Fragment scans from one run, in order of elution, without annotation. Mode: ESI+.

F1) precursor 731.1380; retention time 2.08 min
mass	I(rel)
209.0796	4.1
302.9944	4.1
305.0113	4.7
331.0254	4.6
343.0376	4.3
345.0417	4.7
351.1400	30.8
352.1514	7.7
359.0174	6.5
361.0350	8.4
377.0205	5.7
377.0402	6.1
379.0475	8.4
387.0587	13.4
405.0711	5.5
423.0779	16.7
553.0460	4.9
651.0615	7.1
669.0846	8.6
695.0994	9.0
713.1192	100.0
714.1204	38.4
715.1111	9.6
716.1151	6.4
731.1274	43.5

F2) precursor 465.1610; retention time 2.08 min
mass	I(rel)
140.0720	9.7
248.0924	4.3
316.9748	34.5
334.0921	9.6
344.9708	24.3
348.1067	4.9
358.0003	15.3
362.9788	4.2
365.1305	7.1
383.9981	4.7
385.9959	100.0
386.9989	17.8
404.0080	4.8
433.1617	8.2

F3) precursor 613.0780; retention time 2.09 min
mass	I(rel)
187.0565	13.5
198.9702	14.4
258.9908	14.6
332.9672	16.8
344.9716	46.7
345.9792	13.9
346.9707	15.8
362.9825	35.0
363.9800	15.4
388.9955	14.5
392.9904	24.2
403.9824	16.8
404.9942	100.0
405.9931	20.4
416.9893	48.4
417.9951	20.0
419.0045	12.5
420.9789	24.1
421.9862	15.2
428.9838	14.3
433.0251	21.6
447.0031	37.3
461.0213	14.6
549.0380	16.1
555.0756	12.7
577.0644	16.2
595.0764	30.1
613.0802	20.6

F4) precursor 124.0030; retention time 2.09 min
mass	I(rel)
52.0126	30.3
66.0460	41.9
77.0359	100.0
81.0326	29.0
94.0598	31.6
95.0570	85.5
108.0429	17.1
109.0290	25.9
109.0469	28.4
121.0382	86.9

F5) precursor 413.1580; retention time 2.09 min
mass	I(rel)
91.0568	7.4
119.0504	22.3
140.0709	4.6
175.0402	6.2
190.0524	4.7
190.1125	5.3
192.0661	39.5
193.0671	5.3
248.9881	8.4
276.9790	7.7
288.9761	5.4
304.9557	4.3
304.9748	16.9
305.9728	4.6
315.0967	18.1
316.0890	4.4
328.9711	6.3
330.9599	10.0
331.9651	18.1
332.9692	100.0
333.9704	14.2
350.9659	7.2
350.9827	6.6
373.9933	5.6
375.0072	6.0
375.0298	18.4
375.1617	5.2
398.1715	4.4

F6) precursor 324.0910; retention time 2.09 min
mass	I(rel)
111.0457	6.8
136.0623	100.0
137.0661	11.1
244.9880	8.2
253.1198	5.1
261.0345	5.4
285.1030	5.7
308.0263	10.3

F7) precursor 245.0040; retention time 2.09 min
mass	I(rel)
83.0137	13.4
135.0358	11.7
136.0831	13.1
153.0350	10.5
163.0429	11.8
179.0356	10.2
188.0754	12.4
190.0588	11.6
199.0425	54.9
201.0748	11.7
202.0869	13.3
204.1011	11.2
205.0050	15.4
207.0284	100.0
216.0653	11.1
217.0496	36.6
218.0490	10.5
218.0803	16.8
218.1161	13.3
219.0667	14.7
220.1419	11.1
226.0949	20.8
228.0723	14.3
228.0965	12.4
229.0498	11.0
229.0612	18.3
230.0767	27.7
230.1185	14.4

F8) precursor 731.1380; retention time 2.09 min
mass	I(rel)
97.0305	9.2
123.0390	7.9
303.9932	8.4
333.0402	7.2
351.1503	21.2
361.0398	20.8
362.0443	10.0
364.0442	19.1
387.0384	8.6
402.0135	8.1
405.0847	9.0
420.9524	7.6
422.1498	8.9
423.0768	25.2
497.0205	13.5
529.0221	10.3
540.0556	8.5
620.0496	16.3
631.0191	11.6
633.0726	7.1
637.0001	9.1
651.0290	8.0
655.0762	8.1
671.1323	7.3
712.1315	9.4
713.1159	100.0
714.1178	51.1
715.1319	12.8

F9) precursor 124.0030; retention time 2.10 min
mass	I(rel)
67.0190	56.6
80.0510	100.0
95.0577	37.2
95.0655	21.7
95.0750	66.1
99.0051	79.0
100.0170	41.3
110.0358	47.2
113.0360	31.8

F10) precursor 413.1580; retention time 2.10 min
mass	I(rel)
119.0503	12.7
140.0686	6.2
175.0387	5.5
192.0654	29.0
193.0546	5.0
206.0837	7.5
248.0906	5.1
276.9773	6.2
298.0743	5.4
304.9746	9.3
314.9738	6.2
315.0895	14.5
315.1035	15.2
315.9511	5.3
319.0424	6.7
328.9839	6.8
329.9775	5.8
330.9740	5.6
330.9926	4.8
331.9625	14.1
332.9702	100.0
333.9732	17.6
334.9826	4.9
350.9772	10.0
355.0548	5.4
372.9572	4.8
373.9983	10.4
375.0256	13.8

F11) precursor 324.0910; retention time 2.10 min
mass	I(rel)
111.0445	4.5
136.0624	100.0
253.1122	6.6
261.0345	6.7
285.1038	4.0
308.0280	14.7
310.1019	4.1

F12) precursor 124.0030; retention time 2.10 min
mass	I(rel)
96.0607	73.0
97.0604	75.0
105.0535	100.0
108.0437	65.3
109.0255	59.6
110.0318	40.4

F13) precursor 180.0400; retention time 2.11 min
mass	I(rel)
97.9683	5.9
135.0672	9.3
153.0782	4.6
162.0777	100.0
163.0636	9.3
163.0845	8.4

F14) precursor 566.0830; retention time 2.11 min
mass	I(rel)
100.0390	4.0
168.1000	17.7
186.1135	16.2
196.0409	17.1
197.0439	4.9
214.0518	4.5
240.0330	10.4
258.0452	13.2
344.9722	4.6
443.9988	5.8
448.0658	6.2
474.0872	4.4
502.0827	8.0
503.0801	6.5
512.0670	7.7
529.0686	10.7
530.0750	100.0
531.0801	36.7
532.0809	7.3
547.0735	16.2
548.0842	40.6
549.0837	10.0

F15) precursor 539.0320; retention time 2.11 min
mass	I(rel)
117.0560	21.6
159.0607	41.8
258.0466	30.8
304.9731	20.4
329.9531	17.8
335.0343	24.2
342.9913	27.5
344.9572	26.4
344.9734	100.0
348.0844	34.4
358.0066	18.5
361.9653	31.3
391.9804	21.6
404.9824	35.6
408.0794	19.0
419.9712	18.3
454.2140	21.1
457.0199	18.7
485.1394	22.7
493.1321	18.2
495.1640	19.2
497.0281	21.3
499.0289	18.5
501.0104	33.9
501.0424	17.5
505.0561	19.1
521.0548	30.3
522.2249	18.5

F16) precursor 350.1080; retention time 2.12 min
mass	I(rel)
162.0775	10.4
180.0884	100.0
218.1032	7.8

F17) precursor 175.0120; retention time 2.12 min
mass	I(rel)
55.9352	26.8
79.0564	15.3
96.9612	32.2
118.0622	21.2
120.0441	19.5
122.0606	100.0
130.0635	14.9
131.0508	19.0
131.0728	20.6
132.0823	17.5
135.0629	16.3
136.0665	79.2
136.0790	31.1
137.9865	40.1
146.0600	59.5
147.0684	36.7
148.0757	81.8
148.1145	36.2
149.0235	15.9
150.0552	49.9
150.0958	36.8
151.0395	27.3
158.0598	73.9
159.0615	27.8
159.0962	25.2
160.0764	23.5
161.0316	22.8
161.0828	19.6

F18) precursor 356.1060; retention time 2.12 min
mass	I(rel)
162.0783	13.0
163.0819	14.8
180.0888	100.0
181.0907	96.6
182.0930	8.8
245.1114	6.6

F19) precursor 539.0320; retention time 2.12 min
mass	I(rel)
136.0779	41.5
159.0632	84.5
234.0244	81.9
251.0620	42.7
279.0987	40.0
285.0168	39.1
334.9832	46.0
344.9880	100.0
359.9432	36.7
360.9635	47.4
362.9814	97.8
364.9987	40.8
386.9862	66.9
392.9948	47.5
395.0047	43.3
402.2012	41.8
404.9821	82.9
421.9724	37.3
434.0558	36.7
444.0447	62.9
447.0046	57.7
459.8662	37.0
462.0161	43.0
497.1345	38.2
501.0202	78.7
506.0691	43.6
520.1443	48.2
521.0513	46.6

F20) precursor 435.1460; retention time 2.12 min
mass	I(rel)
83.0475	14.9
175.1344	8.5
176.0717	9.1
180.0663	11.1
196.0462	7.4
206.0549	6.8
218.0480	20.8
220.0583	21.3
234.0209	9.2
258.0462	7.1
262.1078	100.0
263.1128	21.3
264.0817	6.5
276.0867	7.7
288.1259	8.7
304.0818	10.9
306.0734	7.6
311.1370	6.6
319.0419	7.5
335.1088	11.8
335.1326	12.3
374.1266	6.9
374.1769	10.2
375.0276	9.2
392.1697	8.4
394.0016	6.9
418.1588	7.0
419.1719	8.9

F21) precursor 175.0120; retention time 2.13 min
mass	I(rel)
96.9632	57.3
107.0445	19.1
108.0424	25.9
122.0598	49.2
128.9508	24.0
130.0677	79.3
131.0536	24.6
132.0796	43.1
133.0513	26.0
133.0700	51.6
134.0622	42.7
136.0575	27.4
136.0768	42.8
137.9883	43.2
146.0605	100.0
146.0891	20.7
147.0648	58.4
147.0911	18.8
148.0773	59.9
150.0572	26.3
150.0914	74.1
158.0575	67.1
159.0538	39.4
159.0676	18.4
159.0897	24.0
160.0415	27.2
160.0770	31.3
161.0384	34.0

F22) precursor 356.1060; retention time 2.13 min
mass	I(rel)
162.0757	19.9
162.0862	8.7
163.0800	16.4
180.0892	99.6
181.0898	100.0
182.0969	11.8
184.0652	5.4
206.0242	4.1
220.1056	6.3
244.1942	4.3
245.1104	13.5
254.8688	5.4
271.1239	4.2
272.9914	12.7
273.9802	4.5
276.9756	8.9
280.1192	6.5
316.1466	5.0
316.9622	6.4
316.9968	6.2
324.1547	5.3
338.1207	10.1
339.0990	4.9
340.0937	7.4
341.0929	4.7
341.1191	7.7
341.1420	4.1
356.1038	15.7

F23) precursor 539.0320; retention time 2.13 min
mass	I(rel)
117.0581	39.0
121.0663	33.5
159.0624	91.4
234.0219	70.0
239.0371	34.4
240.0128	50.5
260.9592	49.3
265.0513	32.3
339.0735	32.9
344.9694	63.6
344.9872	41.1
361.9538	41.0
361.9671	55.3
404.9996	51.0
413.0706	34.4
413.1095	35.8
413.1278	35.7
414.0151	35.2
440.9766	36.9
459.0862	49.3
463.0400	68.4
497.0321	56.2
498.0406	52.7
501.0030	100.0
501.0927	36.0
522.0710	38.2
522.1199	35.2
524.0637	58.6

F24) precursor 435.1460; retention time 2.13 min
mass	I(rel)
102.0119	20.9
180.0625	34.6
207.0238	22.3
214.9942	24.5
218.0429	26.8
234.0228	100.0
252.0059	22.8
258.0376	20.9
262.0398	41.0
262.1053	97.2
262.1298	91.3
263.1112	65.0
284.0031	25.0
306.1059	22.1
332.0796	36.3
335.1299	26.9
349.0066	23.6
354.0369	23.5
355.9629	21.5
356.1132	24.6
374.1264	26.3
388.1155	22.4
393.1090	29.0
393.1467	23.5
395.0420	27.3
398.0971	22.1
419.1060	22.3
420.1299	26.8

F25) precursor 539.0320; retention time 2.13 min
mass	I(rel)
159.0668	66.8
188.0371	38.3
196.9905	27.0
211.0191	55.5
234.0214	100.0
251.0347	27.5
260.9905	28.3
316.0550	35.2
344.9664	78.4
362.9827	28.5
366.0352	26.4
404.9918	42.2
413.1128	66.6
421.9849	35.5
435.0363	28.5
459.0786	26.4
461.0120	39.8
462.0973	27.5
472.0230	26.7
477.2288	32.1
479.0083	39.8
481.0208	58.3
483.0241	34.2
498.0868	32.5
501.0120	96.3
520.0683	26.5
521.0742	37.7
521.1412	37.4

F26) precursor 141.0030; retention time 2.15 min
mass	I(rel)
102.0129	6.2
117.0163	4.9
123.0452	4.1
126.0319	100.0
127.0348	9.6

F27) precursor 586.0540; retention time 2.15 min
mass	I(rel)
136.0622	100.0
160.0820	30.0
234.0157	57.1
345.0209	32.4
361.9705	54.3
409.0270	34.9
441.0286	30.7
456.8873	33.7
457.0229	29.0
460.1781	33.7
469.0217	29.5
482.0211	45.5
485.0131	33.7
486.0586	30.4
499.0137	32.4
516.0333	32.7
526.0089	28.8
526.0533	52.1
527.0666	57.7
528.0375	45.2
529.0831	42.5
543.0423	58.2
544.0411	59.3
545.0346	58.3
545.0624	62.5
547.0098	53.1
551.0590	31.9
567.0451	36.6

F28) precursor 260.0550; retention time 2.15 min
mass	I(rel)
136.0768	70.6
141.0681	29.4
178.0530	24.6
178.9673	18.5
180.0636	17.0
180.9585	82.5
188.1089	26.8
198.9694	38.8
202.0854	17.9
214.1460	30.4
216.0987	29.0
217.0500	32.8
218.0835	22.0
221.9827	68.8
222.1354	35.3
232.1101	33.2
233.1269	39.9
235.0592	36.6
235.0706	21.3
242.0809	86.4
243.0407	65.5
243.0818	17.4
244.0660	20.0
244.0978	58.4
245.0474	100.0
245.0881	19.4
246.0755	16.3
246.1147	26.2

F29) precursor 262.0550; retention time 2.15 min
mass	I(rel)
108.0434	15.3
136.0766	48.3
151.0380	17.1
155.0833	16.5
180.0638	21.7
180.9583	100.0
190.0747	15.9
202.0887	15.6
207.0297	15.1
216.0992	23.2
217.0488	29.1
220.0946	22.2
221.9847	44.2
222.1310	15.2
223.0247	14.9
223.0472	15.1
232.0849	17.9
233.1314	18.9
235.0611	39.7
243.0422	18.6
244.0590	21.8
244.0962	48.9
245.0454	76.2
245.0903	27.1
246.0785	36.7
246.1136	29.4
248.0884	53.7
262.0560	17.6

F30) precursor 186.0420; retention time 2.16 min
mass	I(rel)
82.0643	36.2
89.0387	43.7
91.0567	36.8
117.0326	75.2
122.0614	49.1
141.0574	46.3
144.0391	68.5
144.0502	98.9
145.0230	67.0
145.0368	69.0
145.0788	54.8
146.0594	70.1
147.0653	38.6
156.0754	39.8
157.0816	53.7
158.0654	42.1
158.0973	58.6
159.0668	81.5
160.0648	89.8
160.0766	47.0
161.0634	96.0
162.0583	100.0
162.0947	75.2
170.0560	73.7
171.0478	85.1
171.0894	48.2
172.0360	43.4
173.0819	42.3

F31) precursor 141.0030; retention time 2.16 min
mass	I(rel)
91.0536	4.8
98.9618	9.9
115.0528	8.2
122.0654	4.1
126.0324	100.0
127.0336	5.7
127.0550	6.8
128.0385	4.6
141.0043	4.6

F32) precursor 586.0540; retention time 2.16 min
mass	I(rel)
95.0045	36.5
136.0660	100.0
289.0234	37.5
310.1136	37.5
344.9708	39.1
351.3693	35.2
360.9639	60.0
391.0107	99.6
444.0256	48.4
467.0003	49.7
472.0268	56.2
481.0386	50.6
483.0312	46.8
485.0312	52.1
486.1114	60.7
507.1002	34.6
509.0190	79.2
526.0311	36.3
527.0269	78.1
528.0248	53.1
528.0599	51.6
529.0434	42.0
545.0427	50.4
547.0278	58.9
547.0790	40.6
548.0004	36.4
554.0699	39.9
568.1431	35.5

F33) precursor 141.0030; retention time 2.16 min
mass	I(rel)
67.0506	9.0
71.0090	9.9
89.0361	11.5
98.9630	39.3
101.9606	7.4
102.0073	10.1
102.0164	23.4
103.9549	11.7
111.0445	21.7
114.0294	13.5
115.0381	7.2
115.0536	14.7
116.0575	18.0
117.0608	15.3
120.0395	11.7
122.0262	9.7
122.0465	6.5
123.0437	41.8
125.0200	18.8
125.0494	7.2
126.0216	29.1
126.0324	100.0
126.0928	12.0
127.0579	45.6
128.0580	12.6

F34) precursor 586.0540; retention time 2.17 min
mass	I(rel)
136.0601	64.8
163.0383	44.6
166.0442	41.4
185.1632	37.1
253.9822	35.2
310.1107	43.9
328.0304	47.9
329.0703	59.4
352.1389	36.0
358.1307	68.4
418.0561	39.6
455.0337	54.1
457.0122	54.1
457.1840	91.8
470.0072	68.4
487.0239	45.5
488.0578	39.7
501.0164	78.8
509.0168	50.0
511.0426	51.4
518.0403	82.4
526.0132	100.0
526.0505	45.1
527.0799	44.1
528.0183	93.8
544.0173	35.5
545.0302	47.9
554.0084	45.0

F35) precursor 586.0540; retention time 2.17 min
mass	I(rel)
95.0123	27.3
126.9876	35.1
136.0599	36.6
332.1288	35.2
382.0103	45.6
386.0133	39.0
438.4818	32.1
442.0514	26.7
456.0791	27.3
457.0218	32.9
457.1841	56.9
458.8869	37.8
461.0294	32.1
467.0608	31.2
467.9910	25.8
499.9788	37.4
509.0773	51.9
511.0633	34.2
526.0212	100.0
527.0280	54.5
528.0095	32.5
528.0486	40.4
544.0106	35.4
545.0425	37.9
545.1044	26.1
546.0417	42.9
547.0536	31.8
570.0915	51.8

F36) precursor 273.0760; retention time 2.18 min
mass	I(rel)
109.0620	16.6
166.0520	19.4
191.0365	20.2
192.9774	17.9
193.9671	64.7
194.9729	67.8
199.0862	21.5
211.9836	14.1
212.9872	22.1
216.1031	16.8
227.0813	14.9
229.1026	16.5
230.0595	14.1
230.0855	29.7
230.1213	19.0
231.0741	13.3
232.0965	15.2
233.9949	20.3
234.9950	100.0
235.9995	56.2
245.1284	25.8
254.0821	17.4
255.0448	18.1
256.0613	24.1
256.0944	24.9
257.0910	28.7
258.0695	21.5
258.1121	36.0

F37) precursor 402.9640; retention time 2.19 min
mass	I(rel)
187.0703	17.9
199.0768	14.3
202.1117	31.6
271.0264	16.4
272.0838	38.1
274.1039	14.1
288.0482	12.4
289.1117	15.9
290.9875	14.8
304.1083	12.1
307.0431	11.5
315.0472	21.4
319.9509	15.0
320.0059	12.1
341.0979	11.8
361.0166	13.0
361.1089	100.0
362.0110	14.4
362.1092	26.4
364.0559	24.4
365.0098	20.4
365.0546	19.2
385.0905	11.6
385.1373	26.5
387.1156	14.0
387.1556	18.7
388.1201	12.2
388.1423	15.8

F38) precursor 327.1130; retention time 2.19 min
mass	I(rel)
198.0182	21.1
226.8748	15.2
243.1298	16.1
244.0284	15.3
247.9740	28.3
252.0675	15.6
260.0973	17.7
267.0767	26.6
268.0910	16.1
268.1950	14.2
282.0874	16.2
282.1088	15.5
284.0907	28.3
285.0740	27.8
285.1021	100.0
286.1109	21.1
289.0022	20.4
299.1117	18.1
308.1136	20.5
309.1196	22.9
310.0971	28.5
310.1181	22.1
310.1348	16.8
311.0997	35.5
311.1306	22.7
311.1518	15.7
312.0861	29.1
312.1201	14.8

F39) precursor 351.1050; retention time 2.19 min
mass	I(rel)
97.0283	25.8
136.0632	100.0
137.0583	11.5
138.0565	11.1
149.0633	10.6
167.0721	21.4
179.0802	21.4
180.0878	72.3
184.0791	11.2
206.0777	15.6
209.0848	12.4
222.1026	15.1
228.1038	10.5
235.1006	19.4
252.0864	29.6
253.1091	17.2
289.1016	14.4
292.0643	13.9
307.1210	12.6
310.0634	12.5
310.0804	11.1
311.0722	12.2
315.1133	14.4
320.1329	11.3
333.1392	41.5
334.0909	17.9
334.1456	12.9
336.1473	13.6

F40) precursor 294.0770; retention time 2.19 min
mass	I(rel)
136.0625	100.0
137.0634	5.6
205.0514	4.1
212.9833	4.0
221.0459	4.8
248.0882	4.2
249.0381	8.9
254.0102	6.9
264.0839	5.4
267.0507	10.4
276.1263	4.0
278.1042	9.3
279.1067	4.5

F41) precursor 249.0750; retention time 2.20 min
mass	I(rel)
108.0432	23.3
140.0734	42.9
166.0511	28.5
166.9791	72.7
174.0918	31.3
175.0928	24.7
184.9910	27.7
188.0688	25.9
192.0657	30.7
192.1019	38.8
192.9847	25.4
202.0789	26.9
204.0980	32.4
206.0842	45.1
206.1042	44.7
207.0262	24.4
207.0834	23.8
208.0034	62.2
208.0947	38.7
209.0939	23.0
220.0586	77.4
220.0980	28.5
221.0450	21.3
222.0724	24.0
230.0749	32.3
230.0856	33.0
232.0939	100.0
234.1098	47.8

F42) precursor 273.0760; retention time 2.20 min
mass	I(rel)
165.0631	11.7
191.0320	16.4
192.9503	17.8
193.9633	65.3
193.9885	41.5
194.9706	100.0
199.0840	29.0
230.0532	11.7
230.0747	19.0
231.0874	18.1
231.1008	18.4
232.0029	14.5
233.9873	12.0
234.0074	13.1
234.9843	36.9
234.9981	37.8
235.0184	29.2
236.0018	62.9
238.1018	15.5
244.0995	13.6
254.0884	12.1
256.0532	12.5
256.1024	93.7
257.0915	16.2
258.0761	32.2
258.0939	16.9
258.1118	20.8
273.0724	39.0

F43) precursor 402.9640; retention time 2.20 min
mass	I(rel)
145.0530	8.2
163.0394	12.7
199.0783	19.4
202.1037	15.9
202.1133	15.1
207.0423	9.2
219.0817	8.9
241.0034	13.1
242.1082	8.1
272.0814	66.5
273.0860	17.4
275.9688	9.8
318.0095	20.0
320.0193	10.0
338.0669	10.2
346.0381	10.0
359.1613	8.8
361.0566	13.0
361.1100	100.0
362.0566	14.1
362.1039	9.7
362.1157	22.6
362.1750	8.0
363.0401	14.8
363.1220	8.4
364.0474	43.3
385.1383	13.4
386.0031	8.5

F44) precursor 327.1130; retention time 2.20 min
mass	I(rel)
184.0757	26.4
216.0365	25.3
225.1316	25.1
229.1393	37.0
244.0259	79.3
246.9904	39.4
249.0090	41.0
268.0764	35.0
268.0977	39.5
268.1119	26.2
281.1850	25.3
284.1257	27.9
285.1005	78.8
286.1090	35.1
287.0354	40.7
292.0938	27.7
293.0790	27.4
301.2160	35.4
308.1138	69.8
308.1508	26.4
309.1214	53.0
310.0695	26.4
310.1074	100.0
312.0921	65.2
312.1155	32.0
312.1274	42.7
313.1104	35.6
313.1566	38.1

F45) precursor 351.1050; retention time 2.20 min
mass	I(rel)
97.0284	24.8
99.0423	6.8
123.0438	10.6
136.0612	100.0
139.0765	10.8
163.0400	9.2
167.0696	10.5
180.0877	71.0
185.0851	8.2
193.0812	9.2
198.0217	7.7
204.0830	7.3
222.0979	36.7
235.0542	6.8
235.0941	16.3
252.0835	38.2
253.1137	7.3
277.1125	7.6
292.0550	7.1
310.0718	33.7
311.0444	9.8
311.0765	15.7
313.0424	8.2
332.1143	17.0
333.1322	25.9
334.0987	15.6
334.1303	14.2
336.1116	12.0

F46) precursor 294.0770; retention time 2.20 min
mass	I(rel)
119.0356	4.1
136.0628	100.0
137.0672	10.1
205.0488	11.9
214.9626	6.1
221.0449	7.7
233.0364	6.1
233.1248	4.8
249.0408	22.1
250.0416	7.1
254.0191	4.3
255.0312	4.3
262.1075	5.8
267.0486	20.9
276.1217	8.4
278.1040	8.5
279.0407	4.9

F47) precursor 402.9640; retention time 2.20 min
mass	I(rel)
123.1159	7.0
145.0504	15.4
199.0741	19.7
202.1064	27.1
220.1013	8.3
221.1084	8.2
260.0913	9.1
263.9671	7.5
272.0763	95.8
273.0834	14.0
315.0453	13.3
318.0043	19.7
320.0222	9.5
320.9660	6.8
342.0521	10.2
343.0967	7.2
357.0972	7.3
359.1622	11.5
361.1103	100.0
362.1178	26.3
363.0329	25.7
363.1133	8.2
364.0451	40.0
365.0650	7.7
384.1316	7.2
386.1013	6.7
386.1309	11.9
388.1388	7.4

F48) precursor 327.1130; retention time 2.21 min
mass	I(rel)
81.0373	25.9
86.0938	25.0
107.0870	30.7
140.0755	26.2
215.1365	36.5
229.1603	23.4
230.0725	23.1
265.1489	48.3
283.1258	28.6
285.1036	59.4
286.1048	49.7
288.0742	25.4
288.1180	23.1
289.0008	23.9
292.1487	48.8
293.1153	34.3
298.1080	28.9
308.0394	24.9
308.1068	97.0
308.1409	38.1
309.1181	51.4
310.1125	100.0
310.1363	28.5
310.1701	32.2
311.1267	24.5
312.0858	26.4
312.1316	34.1
327.1119	38.9

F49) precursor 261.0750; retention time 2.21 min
mass	I(rel)
108.0441	21.6
136.0407	9.7
136.0749	25.7
155.0788	16.6
179.9490	8.9
188.1059	9.7
190.0860	8.8
196.1321	16.6
197.1237	10.3
200.1663	7.8
214.1450	33.6
216.1006	7.6
216.1142	10.2
218.0823	12.1
219.0868	9.0
221.1291	10.0
222.1310	100.0
223.1391	10.4
232.1012	8.5
234.1092	18.1
242.0820	27.0
243.0837	13.4
244.0961	41.2
245.0422	11.1
245.0911	10.6
246.0787	19.0
246.1124	15.7
246.1696	7.6

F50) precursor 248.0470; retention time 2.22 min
mass	I(rel)
109.0261	17.0
138.0524	14.4
138.9836	14.1
140.0701	100.0
161.0807	14.2
164.0714	15.2
166.0517	27.2
166.9805	95.1
184.9907	16.7
190.0842	15.9
192.0649	18.5
192.1024	27.1
202.0950	15.4
204.1020	16.6
205.0844	13.6
206.0808	22.0
206.1017	24.7
206.1107	15.1
207.0825	89.8
208.0034	62.6
208.0946	32.9
220.0586	26.3
220.0940	22.8
230.0799	44.0
231.0845	14.4
232.0656	18.5
232.0977	26.9
233.0910	13.5

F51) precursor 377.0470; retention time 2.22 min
mass	I(rel)
124.0470	30.7
163.0395	68.2
169.1342	35.1
185.0190	43.3
199.0737	30.3
215.0515	100.0
220.0602	34.1
262.1084	36.8
263.0556	37.4
278.1027	55.0
279.1344	66.1
280.1120	37.1
293.0068	35.4
312.1947	70.7
337.0251	36.7
337.0399	32.6
337.0600	40.6
338.0494	62.5
339.0410	32.2
347.1238	30.3
351.1189	38.8
358.1747	52.6
359.0747	86.6
359.0981	32.4
360.1151	33.0
361.1070	35.9
361.1397	47.9
362.1854	39.5

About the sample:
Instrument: Xevo TQ MS
Run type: pooled QC
Dataset: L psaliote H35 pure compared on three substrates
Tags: Hyperparasite fungi
